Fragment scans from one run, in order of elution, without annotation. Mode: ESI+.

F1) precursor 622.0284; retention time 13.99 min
peaks <- data.frame(mzs = c(125.136, 186.966, 235.091, 245.935, 249.934, 331.952, 415.973, 540.023, 558.007, 622.029),
  intensities = c(9, 9, 10, 19, 9, 12, 10, 20, 10, 100))

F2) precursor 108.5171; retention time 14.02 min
peaks <- data.frame(mzs = c(101.005),
  intensities = c(100))

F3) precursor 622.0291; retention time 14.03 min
peaks <- data.frame(mzs = c(109.104, 246.986, 267.945, 268.941, 292.915, 311.992, 540.006, 540.042, 618.271, 622.031),
  intensities = c(8, 8, 14, 8, 9, 8, 16, 10, 8, 100))

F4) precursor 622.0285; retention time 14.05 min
peaks <- data.frame(mzs = c(225.933, 265.955, 267.939, 290.932, 412.009, 413.981, 478.006, 540.020, 558.014, 622.029),
  intensities = c(7, 7, 12, 10, 7, 7, 7, 15, 9, 100))

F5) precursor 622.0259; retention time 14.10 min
peaks <- data.frame(mzs = c(201.079, 245.940, 247.924, 269.936, 289.942, 331.949, 415.974, 540.006, 619.463, 622.029),
  intensities = c(6, 10, 11, 12, 8, 10, 7, 11, 6, 100))

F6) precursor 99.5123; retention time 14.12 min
peaks <- data.frame(mzs = c(88.006, 89.710, 97.010, 98.007, 99.513),
  intensities = c(30, 9, 100, 59, 73))

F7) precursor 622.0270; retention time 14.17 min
peaks <- data.frame(mzs = c(179.032, 186.963, 190.898, 193.085, 221.149, 230.982, 245.935, 331.950, 588.297, 622.032),
  intensities = c(7, 10, 7, 6, 6, 6, 6, 6, 9, 100))

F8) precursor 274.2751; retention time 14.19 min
peaks <- data.frame(mzs = c(80.945, 112.119, 190.031, 203.134, 215.984, 225.112, 237.984, 254.210, 256.092, 274.275),
  intensities = c(9, 5, 6, 5, 6, 6, 5, 5, 5, 100))

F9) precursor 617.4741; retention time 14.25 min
peaks <- data.frame(mzs = c(80.946, 90.978, 289.946, 311.953, 517.451, 540.008, 559.520, 560.042, 560.521, 617.466),
  intensities = c(12, 7, 7, 8, 8, 10, 100, 8, 45, 8))

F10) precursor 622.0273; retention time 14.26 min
peaks <- data.frame(mzs = c(244.920, 246.921, 269.934, 393.964, 413.973, 559.517, 560.522, 561.525, 618.484, 622.027),
  intensities = c(10, 9, 9, 9, 8, 14, 25, 14, 7, 100))

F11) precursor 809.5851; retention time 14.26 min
peaks <- data.frame(mzs = c(86.096, 125.000, 146.982, 184.073, 185.077, 805.558, 806.561, 807.568),
  intensities = c(3, 9, 10, 100, 7, 9, 12, 6))

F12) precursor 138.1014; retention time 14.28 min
peaks <- data.frame(mzs = c(80.048, 80.947, 91.055, 96.063, 97.075, 118.971, 120.054, 138.103),
  intensities = c(10, 33, 8, 10, 7, 13, 9, 100))

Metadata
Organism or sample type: Homo sapiens
MS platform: maXis 4G
Preparation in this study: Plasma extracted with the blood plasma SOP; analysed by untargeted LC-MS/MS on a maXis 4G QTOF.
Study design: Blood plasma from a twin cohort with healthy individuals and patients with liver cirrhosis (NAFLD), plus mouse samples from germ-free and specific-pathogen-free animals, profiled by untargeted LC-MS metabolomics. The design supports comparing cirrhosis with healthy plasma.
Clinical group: liver cirrhosis
Material: blood plasma
Project: Nobel twin study blood plasma
Keywords: blood, serum, twins, NAFLD, Cirrhosis
